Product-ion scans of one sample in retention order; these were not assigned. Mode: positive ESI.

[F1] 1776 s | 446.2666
93.0657 139, 105.0745 173, 119.0779 151, 132.0715 132, 274.1577 162
281.1729 209, 303.1112 140, 314.2037 140, 315.1262 116, 320.2503 123
361.2433 116, 372.1823 149, 389.2249 149, 405.2231 116, 407.2443 121
411.2892 186, 413.2922 152, 427.3065 241, 428.3201 236, 431.3371 116
443.4040 120, 444.3622 999

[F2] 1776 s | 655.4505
133.0865 345, 174.1334 999, 283.2596 441, 309.2676 348, 330.1974 318
333.2305 450, 347.1779 291, 357.1734 345, 361.2331 420, 371.2326 339
376.3097 663, 385.2543 339, 388.2736 309, 600.3118 297, 601.2893 339
638.3898 342, 639.3310 312, 639.4526 420, 642.3375 300, 652.5404 453
653.3743 528, 653.5410 798

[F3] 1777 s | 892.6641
117.0874 174, 133.0880 107, 270.0286 117, 285.2868 121, 331.2107 117
333.1570 172, 341.3242 129, 354.2337 113, 376.3179 131, 388.2815 121
398.9607 107, 486.2712 123, 496.1914 220, 498.1866 103, 513.1991 144
580.3560 146, 662.3832 113, 760.4384 127, 876.6368 524, 877.6291 999
878.6380 255, 879.6419 131

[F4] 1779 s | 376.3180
107.0850 20, 109.1270 15, 120.0439 16, 135.1451 17, 138.0964 29
285.1366 22, 292.2116 17, 294.9660 17, 297.1741 23, 299.1601 20
319.1333 40, 320.2247 23, 321.1567 23, 322.2181 22, 323.1948 21
343.1541 20, 345.1885 16, 357.2294 18, 358.2688 18, 373.2935 16
374.2914 208, 376.3127 999

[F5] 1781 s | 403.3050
171.1341 37, 275.1167 500, 276.1208 135, 289.1382 97, 290.1460 91
291.1421 47, 305.1605 256, 306.1681 43, 347.1740 999, 348.1800 275
401.2594 30

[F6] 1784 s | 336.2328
95.0861 9, 105.0814 9, 107.0978 9, 109.0986 10, 170.0968 5
212.8700 5, 236.1358 6, 246.1563 5, 262.1585 63, 263.1607 24
264.1662 21, 265.1715 7, 274.1850 6, 276.1697 17, 278.1906 132
279.1897 75, 288.1747 5, 318.2358 7, 319.2898 36, 320.2940 9
334.2314 24, 336.2329 999

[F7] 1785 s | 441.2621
93.0642 177, 107.0843 182, 111.0842 173, 135.1154 113, 258.2122 132
280.1733 113, 291.2151 134, 303.1727 124, 328.3047 147, 341.3015 138
347.2408 146, 354.3025 124, 385.1914 275, 399.2689 138, 405.3004 303
407.3394 126, 421.2859 146, 421.4471 111, 438.3989 355, 438.5264 142
439.2925 417, 439.4038 999

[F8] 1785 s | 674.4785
133.0826 37, 283.2614 514, 284.2647 113, 309.1923 47, 327.2008 39
415.2639 31, 459.2786 999, 460.2836 235, 461.2890 72, 537.4835 33
655.4911 65, 672.5255 652

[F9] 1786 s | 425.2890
149.0218 8, 257.2138 10, 383.2182 6, 423.3000 17, 425.2866 999

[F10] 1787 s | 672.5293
133.0833 44, 283.2622 191, 284.2610 37, 415.2639 31, 459.2785 999
460.2799 209, 461.2996 35, 655.5069 35, 672.5208 873

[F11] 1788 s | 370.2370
88.0159 57, 105.0719 39, 109.0710 43, 115.0281 82, 116.0675 34
117.0558 39, 122.0911 34, 137.0211 30, 274.1558 31, 288.1580 75
289.1477 27, 291.1822 47, 308.1493 44, 309.2135 27, 313.1689 27
317.2822 44, 324.3241 38, 325.1757 366, 335.2812 57, 350.2851 33
368.4225 676, 370.2393 999

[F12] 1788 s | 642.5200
103.0358 375, 117.0836 246, 273.2453 404, 285.2723 161, 291.2128 196
317.2692 535, 331.2034 176, 335.2736 614, 339.0968 200, 375.3041 673
376.3167 302, 433.3692 225, 436.3494 350, 451.2437 338, 495.3559 159
591.4862 221, 609.4835 265, 621.4042 203, 625.4786 999, 626.4723 251
640.3430 193, 640.5983 238

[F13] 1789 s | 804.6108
117.0910 13, 133.0841 30, 285.2773 39, 286.2726 15, 309.1949 28
329.3056 43, 330.3058 18, 341.3515 9, 353.2148 14, 397.2409 23
398.2524 10, 399.3747 8, 442.2649 10, 591.3508 19, 592.3593 18
744.5541 9, 787.5731 150, 788.5796 237, 788.8329 11, 789.5814 66
790.5718 18, 804.6035 999

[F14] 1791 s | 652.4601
269.2426 33, 283.2609 999, 284.2668 298, 309.2776 39, 355.2467 48
356.2610 31, 371.2408 32, 635.3698 45, 649.4386 64, 650.4294 56
650.6037 47

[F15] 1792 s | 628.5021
283.2602 121, 327.2006 34, 371.2290 52, 415.2529 999, 416.2576 220
417.2582 32, 611.4728 41, 625.4706 35, 626.4628 33, 628.4965 473

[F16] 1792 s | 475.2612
91.0511 317, 105.0684 766, 118.0605 103, 119.0817 157, 131.0849 114
275.1145 338, 276.1303 116, 289.1310 119, 305.1613 430, 307.2634 712
308.2669 218, 313.2696 170, 319.1279 306, 373.2190 103, 417.1832 231
418.1821 107, 433.2348 200, 441.3191 221, 459.2910 125, 473.2944 110
473.4768 162, 475.2649 999

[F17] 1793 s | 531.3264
275.1173 288, 276.1208 62, 289.1303 61, 290.1418 131, 291.1408 33
305.1647 364, 306.1694 66, 475.2576 999, 476.2607 324, 477.2649 57
531.3280 36

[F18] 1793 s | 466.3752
130.1602 171, 283.1703 84, 289.1324 110, 301.2584 67, 312.2624 74
334.1567 71, 335.2800 63, 340.2912 57, 347.1860 62, 354.3236 56
371.1760 185, 383.3175 58, 394.3557 61, 409.1457 162, 412.1845 57
416.2302 58, 431.3324 68, 434.2550 56, 449.3091 66, 451.3358 57
464.2972 188, 464.4189 999

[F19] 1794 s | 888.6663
256.1935 451, 325.1147 526, 336.1647 462, 341.1515 516, 347.2515 999
349.2397 591, 357.1892 451, 359.1625 462, 367.2669 440, 371.1046 494
373.2863 483, 410.2215 494, 475.2389 612, 480.3298 451, 493.3044 462
512.2120 806, 528.2125 784, 583.4201 548, 625.8695 612, 715.4366 440
834.4819 709, 872.6436 902

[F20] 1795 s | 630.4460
116.0498 79, 133.0858 44, 283.2611 999, 284.2630 160, 327.2804 36
353.2194 33, 371.2239 37, 415.2529 572, 416.2557 208, 417.2629 53
574.3238 31, 628.5007 294

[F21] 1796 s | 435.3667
117.0611 168, 261.1144 159, 277.2132 211, 333.0998 218, 333.2925 179
334.0912 172, 353.2593 159, 369.2234 240, 375.2210 152, 377.2488 238
381.1091 263, 387.2654 161, 393.2640 209, 396.2533 154, 399.2051 177
401.2779 174, 403.2143 168, 417.3122 331, 418.2261 240, 418.3510 560
433.2311 999, 433.3611 546

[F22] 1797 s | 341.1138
93.0528 455, 94.0592 91, 104.0637 77, 105.0651 88, 106.0638 107
109.1034 76, 114.0342 72, 116.0528 190, 118.0583 78, 119.0756 78
130.0545 97, 132.0829 84, 259.0309 999, 260.0363 312, 261.0289 123
282.2826 899, 283.2813 137, 299.1624 80, 300.2893 111, 308.1282 124
339.2696 881, 341.1174 680

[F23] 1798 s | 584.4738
133.0863 33, 283.1726 34, 327.1965 53, 371.2269 999, 372.2303 172
531.2863 42, 567.4440 38, 584.4714 230

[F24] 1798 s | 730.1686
97.0957 234, 133.0846 547, 291.2088 157, 309.2746 999, 311.2622 172
313.3095 426, 319.7595 294, 341.7750 224, 353.2183 247, 357.3315 196
363.7800 225, 369.3560 167, 387.2885 176, 391.2819 316, 392.2846 157
397.2461 247, 399.2554 185, 455.2897 213, 531.3366 424, 713.5344 385
727.4443 262, 728.5462 677

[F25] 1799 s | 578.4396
117.0885 971, 265.1426 270, 288.1377 230, 289.1383 235, 291.2099 583
292.2237 287, 303.1581 273, 306.1812 251, 333.0938 233, 349.2512 552
361.2204 700, 367.2663 237, 391.1901 681, 393.2083 308, 407.3000 999
521.2535 235, 523.3760 247, 524.2511 280, 558.3646 289, 559.4257 287
561.3530 259, 576.5521 310

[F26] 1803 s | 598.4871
117.0874 120, 273.2405 999, 274.2368 282, 291.2498 202, 325.2037 79
331.2849 446, 332.2943 85, 355.1653 82, 389.3157 147, 390.3279 79
407.1743 202, 408.1909 102, 415.2536 143, 540.2493 146, 545.2916 252
580.2981 151, 581.4637 480, 582.4678 202, 595.3282 79, 596.3434 212
596.5441 148, 598.4863 749

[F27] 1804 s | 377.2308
100.0725 207, 101.0735 44, 156.1397 999, 157.1375 111, 347.1805 36
377.2292 124

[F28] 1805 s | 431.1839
332.1102 9, 367.2367 30, 368.2391 7, 429.4220 7, 431.1826 999

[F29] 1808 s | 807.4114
399.2102 59, 431.1834 999, 432.1841 466, 433.1808 304, 434.1841 48

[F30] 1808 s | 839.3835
399.2183 40, 431.1825 999, 432.1865 443, 433.1829 344, 434.1738 71
463.3265 50, 464.3306 65, 464.4098 64, 465.3335 31, 466.4324 40

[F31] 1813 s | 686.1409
117.0868 558, 133.0843 888, 265.1646 568, 295.6867 278, 309.1996 473
313.3070 861, 317.7077 237, 339.7155 252, 341.7752 511, 342.2771 463
353.2184 265, 357.3387 708, 363.7885 763, 364.2846 412, 385.7980 375
397.2386 494, 441.2703 258, 487.3162 293, 629.3568 245, 669.5000 297
683.6021 999, 684.5911 810

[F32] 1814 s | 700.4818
95.0811 55, 109.1005 40, 133.0856 44, 277.2192 37, 285.2307 30
394.3248 39, 509.4530 999, 510.4552 440, 511.4603 112, 644.3434 33
698.4633 32

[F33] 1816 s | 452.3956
95.0715 68, 97.0635 65, 130.0591 96, 130.1558 68, 133.0847 553
135.0442 172, 239.1517 79, 266.1960 78, 271.2173 87, 283.2331 69
298.2421 78, 325.1268 109, 331.2182 71, 340.3000 102, 351.2804 68
377.2245 109, 397.3402 67, 398.1891 92, 399.1665 74, 435.3774 109
450.2321 339, 450.4065 999

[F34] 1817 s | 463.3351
109.0957 30, 117.0696 28, 154.0642 53, 181.0828 78, 267.1846 29
270.2463 37, 335.1870 28, 352.1499 36, 353.1648 36, 368.1837 31
369.1873 41, 402.1926 42, 416.2307 34, 417.3575 60, 432.2132 139
433.2181 35, 445.2973 29, 447.2205 94, 448.2226 54, 448.4000 29
461.3513 88, 463.3288 999

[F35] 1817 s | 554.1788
267.0047 77, 281.0512 119, 283.0287 94, 285.0146 121, 286.0106 46
287.2566 71, 297.0781 78, 299.0613 374, 300.0611 125, 301.0587 50
355.0697 999, 356.0696 386, 357.0700 194, 371.1007 848, 372.1021 278
373.0937 212, 374.0941 52, 429.0909 46, 480.2707 45, 483.2262 102
551.6122 57, 552.5906 70

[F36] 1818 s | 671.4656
117.0919 512, 133.0837 715, 265.1616 686, 270.8394 274, 283.1767 221
309.1906 397, 313.3088 711, 314.3145 277, 317.7039 232, 319.7678 413
329.3031 196, 341.7780 508, 353.2084 448, 357.3393 817, 363.7900 290
364.2856 257, 397.2431 368, 459.2751 412, 547.3387 208, 613.3554 251
655.4962 999, 656.4910 223

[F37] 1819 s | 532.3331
301.1345 35, 303.1497 45, 446.2192 161, 447.2245 54, 460.2517 36
476.2689 999, 477.2702 332, 478.2753 77, 532.3310 75

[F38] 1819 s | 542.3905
95.0789 37, 101.0584 63, 105.0675 56, 133.0847 34, 275.1253 49
283.2617 999, 284.2616 206, 289.1304 63, 305.1662 108, 316.2882 43
327.2018 80, 328.2009 36, 383.2538 38, 387.2148 381, 388.2161 55
427.3449 144, 428.3535 60, 455.3530 43, 487.2605 259, 488.2604 50
527.3687 253, 540.5352 59

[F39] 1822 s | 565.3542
106.0641 144, 118.0650 285, 132.0812 917, 133.0865 84, 144.0814 119
145.0872 115, 174.1295 999, 267.2665 145, 283.2621 71, 298.3461 138
345.2043 113, 347.2473 333, 348.2415 85, 357.1422 66, 392.1891 66
506.2592 69, 534.2544 81, 549.2979 117, 562.3703 74, 563.3738 156
563.5262 94, 565.3531 567

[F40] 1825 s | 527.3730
98.9834 77, 145.1228 183, 286.1094 191, 287.1109 149, 300.1173 98
301.1324 999, 302.1364 800, 303.1413 171, 318.1506 164, 327.2065 280
331.1685 72, 333.0990 71, 337.1478 70, 387.2117 373, 388.2168 95
469.1413 98, 470.1339 139, 473.2420 222, 493.3643 80, 524.5131 398
525.5106 327, 527.3779 253

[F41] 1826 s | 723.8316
117.0926 332, 133.0852 369, 174.1283 419, 299.2521 328, 305.1646 393
339.3157 407, 347.2488 662, 348.2356 258, 361.2242 757, 362.2208 409
363.2489 367, 397.2427 300, 537.4866 291, 550.3383 364, 579.5298 275
676.4196 303, 690.4251 322, 705.4237 251, 707.4570 276, 708.4385 275
721.4482 999, 721.6472 862

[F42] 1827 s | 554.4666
131.1024 66, 287.2556 999, 288.2657 147, 345.2982 147, 346.3028 54
355.0656 103, 371.1032 103, 371.2227 70, 404.3415 54, 478.2856 65
480.2582 58, 483.2249 186, 484.2328 104, 497.2685 63, 499.2571 65
537.4312 301, 538.4420 71, 551.3547 123, 551.6039 75, 552.3602 135
552.5762 125, 554.4601 285

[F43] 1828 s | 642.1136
117.0895 108, 133.0851 379, 134.0917 80, 174.1238 93, 265.1602 161
283.2626 542, 309.1886 232, 311.2887 149, 313.3076 298, 314.3110 100
319.7664 73, 342.2778 86, 353.2185 215, 357.3327 99, 364.2796 70
397.2406 177, 429.2605 72, 451.2406 298, 452.2475 102, 585.2783 81
625.4830 76, 640.5854 999

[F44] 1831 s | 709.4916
109.0996 155, 111.1166 139, 115.0781 176, 117.0868 132, 133.0896 182
265.1654 154, 309.1844 158, 339.3213 179, 339.7175 145, 347.2435 186
354.7737 157, 355.2834 168, 361.2304 430, 362.2344 206, 376.7922 171
377.2943 192, 523.4672 999, 524.4639 155, 534.3486 241, 535.3505 137
706.4551 122, 707.4679 414

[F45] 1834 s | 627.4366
113.0562 158, 117.0860 389, 133.0844 999, 254.1310 171, 265.1642 642
270.8425 191, 279.1293 264, 295.6976 215, 309.1944 481, 313.3084 834
327.2025 239, 342.2745 142, 353.2167 554, 357.3292 447, 363.7853 262
371.2291 189, 377.2209 142, 397.2477 394, 415.2515 316, 441.2611 194
611.4733 164, 625.3680 158

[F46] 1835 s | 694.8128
95.0811 59, 109.0968 46, 117.0849 60, 133.0866 135, 265.1632 71
295.6898 60, 309.1945 109, 332.7731 51, 339.3290 122, 349.1793 78
353.2242 72, 354.7788 56, 376.7996 68, 383.3418 61, 397.2385 46
399.3042 52, 415.2474 51, 509.4530 999, 510.4528 94, 551.4985 126
552.5161 59, 692.4980 89

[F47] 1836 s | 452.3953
133.0850 190, 285.2773 163, 329.3042 64, 391.3399 57, 435.3667 999
436.3681 257, 437.3702 46, 450.4026 35

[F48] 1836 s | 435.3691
133.0047 747, 133.0949 560, 138.0608 356, 245.1254 400, 267.2693 456
277.2160 517, 278.2123 365, 295.2255 391, 296.2226 491, 306.2115 322
315.2957 439, 364.1351 300, 366.3224 395, 367.3244 308, 391.3341 317
392.3419 487, 393.2350 291, 404.3227 378, 418.3349 308, 419.3516 608
421.3611 317, 433.3523 999

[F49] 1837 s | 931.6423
133.0888 48, 283.2616 999, 284.2679 98, 917.6266 104, 924.6276 34

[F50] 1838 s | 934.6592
109.0813 159, 260.1347 156, 267.1356 153, 279.6890 143, 283.2651 951
284.2667 999, 285.2557 156, 308.2242 165, 336.3341 156, 437.3353 220
455.3894 153, 494.8373 191, 495.2432 178, 545.2693 204, 550.2919 210
611.3367 146, 772.5234 162, 803.4988 223, 840.5694 146, 918.6476 159
920.6074 165, 930.1230 146

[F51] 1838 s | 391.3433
107.0727 236, 110.0579 256, 118.0597 291, 121.0589 266, 133.0834 401
137.1337 236, 267.2683 311, 275.1181 256, 277.0560 226, 278.2533 241
294.2684 251, 303.1364 392, 306.2776 261, 320.1584 286, 347.2327 316
350.4221 226, 352.2683 517, 356.2415 291, 360.1732 241, 377.3216 256
388.2114 241, 389.2735 999

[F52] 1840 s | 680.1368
95.0848 331, 109.1033 337, 111.1168 322, 133.0853 999, 265.1641 627
295.2887 341, 295.6859 558, 309.1914 392, 327.2065 379, 339.3246 636
351.2679 342, 353.2294 588, 354.7838 420, 376.7977 397, 383.3488 692
384.3530 448, 397.2409 511, 459.2791 372, 509.4554 554, 510.4530 293
537.4783 641, 678.4641 494

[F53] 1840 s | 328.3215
95.0807 117, 109.0963 60, 281.2467 30, 288.1653 30, 310.3094 357
311.2977 999, 312.2941 230, 313.3371 33, 314.1751 30, 326.2728 167
328.3184 891

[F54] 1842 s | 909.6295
117.0858 376, 133.0837 536, 289.1573 571, 309.2101 280, 313.3150 280
333.1804 260, 353.2248 304, 369.2884 488, 375.1966 488, 377.2103 999
419.2416 324, 471.3338 348, 529.3663 276, 548.2993 320, 549.3027 268
595.3123 248, 789.4271 292, 859.4761 324, 877.5111 248, 882.5619 252
902.1165 320, 904.0955 471

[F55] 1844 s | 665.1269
97.0976 380, 117.0899 426, 133.0823 999, 265.1647 460, 270.8386 339
283.1774 322, 283.2643 593, 287.1768 420, 295.6902 273, 309.1890 953
309.2842 330, 339.3282 452, 353.2219 666, 354.7845 262, 376.7985 444
380.3249 272, 383.3545 446, 397.2329 486, 441.2665 293, 611.3357 362
613.3527 268, 663.4351 330

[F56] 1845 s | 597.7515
111.1146 120, 117.0882 230, 133.0845 999, 265.1606 454, 274.1777 124
283.2586 453, 287.1754 192, 309.1914 299, 311.2545 124, 313.3060 593
314.3127 150, 327.2018 168, 341.7734 115, 345.1978 309, 346.1894 117
353.2146 300, 357.3323 587, 358.3366 149, 397.2450 257, 441.2796 159
583.4349 109, 591.3564 129

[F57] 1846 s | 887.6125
133.0844 188, 267.2023 62, 283.2636 999, 284.2639 134, 286.1376 55
300.7116 59, 313.3063 81, 333.1779 92, 375.2035 62, 388.2669 61
415.1829 131, 465.2556 59, 474.8483 58, 476.3398 77, 509.3641 89
518.8796 57, 717.4905 59, 718.4890 81, 872.5808 63, 880.5952 96
882.0855 58, 882.6163 60

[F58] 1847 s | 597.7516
111.1128 118, 113.0625 66, 117.0894 255, 131.0696 98, 133.0853 999
134.0881 69, 177.1113 77, 265.1643 239, 283.1758 95, 287.1747 100
295.6938 86, 309.1886 254, 313.3096 462, 327.2038 85, 353.2154 281
357.3308 273, 358.3420 78, 397.2410 179, 415.2476 80, 441.2751 74
547.3364 77, 591.3611 114

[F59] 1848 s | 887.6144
117.0849 341, 133.0853 619, 134.0848 194, 283.2634 999, 300.2198 173
313.3056 253, 333.1842 299, 344.2565 295, 353.2104 178, 357.3302 184
377.2120 355, 400.1659 222, 413.2767 161, 457.3153 230, 471.3245 176
873.6063 314, 879.5929 163, 880.0646 203, 880.5952 385, 881.5882 447
882.0672 203, 887.6017 383

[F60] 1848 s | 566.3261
106.0608 54, 117.0545 49, 118.0640 289, 131.0703 85, 132.0796 752
133.0841 116, 144.0803 61, 145.0875 67, 159.1015 79, 174.1291 999
175.1320 160, 329.1981 51, 331.2149 291, 332.2164 68, 347.1578 66
362.1830 60, 375.1834 60, 377.2021 488, 378.1927 171, 379.1848 82
564.6031 133, 566.3340 65

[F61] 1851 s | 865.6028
117.0901 377, 133.0850 961, 265.1564 182, 313.3021 706, 318.1911 205
320.2690 188, 327.1850 182, 333.1842 304, 341.7746 318, 342.2750 287
344.2441 300, 357.3225 375, 364.2834 486, 364.7841 180, 377.2106 488
408.3045 272, 421.2282 184, 618.3843 199, 857.5903 327, 858.0895 999
858.5970 672, 859.5708 547

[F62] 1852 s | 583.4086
117.0887 328, 132.0780 131, 133.0844 999, 265.1671 275, 283.1742 120
309.1947 232, 313.3064 450, 329.1992 149, 335.1191 310, 336.1219 189
344.2292 149, 353.2144 203, 357.3345 444, 361.2221 133, 371.2275 150
375.1914 343, 376.1962 122, 377.1760 262, 393.1961 199, 397.2459 162
441.2762 126, 547.3356 123

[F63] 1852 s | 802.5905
283.2604 999, 284.2664 354, 285.2766 43, 341.3356 35, 415.3431 43
785.5607 100, 786.5612 118, 787.5618 44, 802.5834 534

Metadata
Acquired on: micrOTOF-Q II
Preparation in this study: Cultivation in A1 liquid medium, ethyl acetate extraction, LC-MS on micrOTOF-Q II.
Study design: Marine bacteria isolated from Brazilian waters were grown in A1 liquid medium and extracted with ethyl acetate. The design compares different isolates against a medium-only control.
Extract: ethyl acetate
Run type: medium control
Material: bacterial culture extract
Medium: A1 liquid medium
Method: micrOTOF-Q II
Data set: Marine Bacteria from Sao / Brazil
Tags: Marine, Bacteria
Accession: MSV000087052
